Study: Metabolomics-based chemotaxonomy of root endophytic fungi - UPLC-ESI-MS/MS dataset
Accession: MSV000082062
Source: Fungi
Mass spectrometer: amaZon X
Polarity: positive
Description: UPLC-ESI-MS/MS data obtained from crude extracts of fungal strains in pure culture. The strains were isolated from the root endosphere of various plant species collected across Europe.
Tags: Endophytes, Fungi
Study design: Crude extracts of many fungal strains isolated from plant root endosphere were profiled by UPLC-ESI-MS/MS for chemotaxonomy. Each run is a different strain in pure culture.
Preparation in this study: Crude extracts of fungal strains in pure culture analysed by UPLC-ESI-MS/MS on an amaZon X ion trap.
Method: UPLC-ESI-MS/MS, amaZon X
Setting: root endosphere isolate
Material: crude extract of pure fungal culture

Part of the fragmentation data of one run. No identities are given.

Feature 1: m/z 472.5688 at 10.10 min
- 236.083   15
- 274.089   27
- 316.115   107
- 317.179   34
- 358.110   11
- 453.366   15
- 454.258   1000
- 455.243   313
- 456.241   66

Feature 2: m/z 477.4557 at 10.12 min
- 260.014   36
- 440.279   216
- 441.266   124
- 442.332   17
- 458.275   1000
- 459.264   317
- 460.256   41
- 461.285   11

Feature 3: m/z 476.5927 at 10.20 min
- 260.078   39
- 302.099   24
- 303.208   13
- 331.100   20
- 440.312   219
- 441.330   79
- 442.355   16
- 457.308   47
- 458.304   1000
- 459.271   381
- 460.303   58

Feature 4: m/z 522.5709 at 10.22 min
- 184.059   1000
- 185.052   59
- 254.219   24
- 319.117   25
- 326.100   33
- 354.028   25
- 417.069   42
- 419.103   29
- 463.197   28
- 498.116   24
- 503.168   100
- 504.265   775
- 505.315   247
- 506.114   69
- 506.285   40
- 511.739   30
- 513.157   36
- 514.197   25

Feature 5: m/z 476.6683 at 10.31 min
- 260.123   32
- 302.200   13
- 303.212   43
- 304.155   16
- 331.160   25
- 349.161   27
- 350.223   13
- 439.240   20
- 440.308   234
- 441.332   91
- 442.282   15
- 443.302   13
- 448.360   10
- 457.281   130
- 458.296   1000
- 459.264   319
- 460.246   57

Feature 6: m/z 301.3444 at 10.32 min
- 128.022   109
- 145.022   132
- 170.085   114
- 171.082   302
- 208.094   119
- 239.297   120
- 245.019   1000
- 255.158   114
- 256.114   183
- 257.127   217
- 260.210   173
- 266.980   151
- 280.928   142
- 282.232   536
- 283.084   709
- 285.145   231
- 296.772   174
- 299.281   353

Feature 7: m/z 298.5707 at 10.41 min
- 125.084   428
- 139.987   115
- 179.990   1000
- 185.897   321
- 200.865   404
- 244.241   302
- 262.236   84
- 263.210   472
- 268.179   162
- 279.272   314
- 280.126   838

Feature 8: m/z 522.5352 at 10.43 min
- 184.057   290
- 288.045   35
- 383.169   35
- 421.219   55
- 461.968   33
- 463.223   49
- 475.245   43
- 478.215   68
- 479.241   40
- 485.185   34
- 487.263   36
- 488.221   54
- 500.738   48
- 503.256   326
- 504.289   1000
- 505.212   292
- 505.346   47
- 506.303   193

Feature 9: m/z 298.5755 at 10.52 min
- 107.146   67
- 157.197   137
- 173.116   66
- 175.062   98
- 179.955   80
- 180.113   78
- 186.974   84
- 239.139   86
- 241.053   96
- 244.062   78
- 255.039   107
- 256.115   124
- 263.147   131
- 279.153   1000
- 280.058   502
- 280.343   156
- 281.292   110
- 295.115   83

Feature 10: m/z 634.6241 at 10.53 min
- 218.070   72
- 308.127   250
- 309.138   47
- 326.136   39
- 336.169   537
- 337.153   146
- 338.131   33
- 354.180   55
- 421.202   352
- 422.170   94
- 449.241   168
- 450.276   44
- 521.211   1000
- 522.224   405
- 523.186   42
- 549.245   716
- 550.264   216
- 551.208   39

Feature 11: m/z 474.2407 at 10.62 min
- 258.102   37
- 276.128   19
- 300.212   13
- 342.241   13
- 438.314   522
- 439.294   183
- 454.383   18
- 456.296   1000
- 457.266   353
- 458.311   29

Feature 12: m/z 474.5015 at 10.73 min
- 232.044   15
- 258.069   37
- 276.084   17
- 300.139   12
- 331.130   42
- 438.273   425
- 439.284   154
- 440.259   24
- 455.293   24
- 456.282   1000
- 457.259   270
- 458.287   61
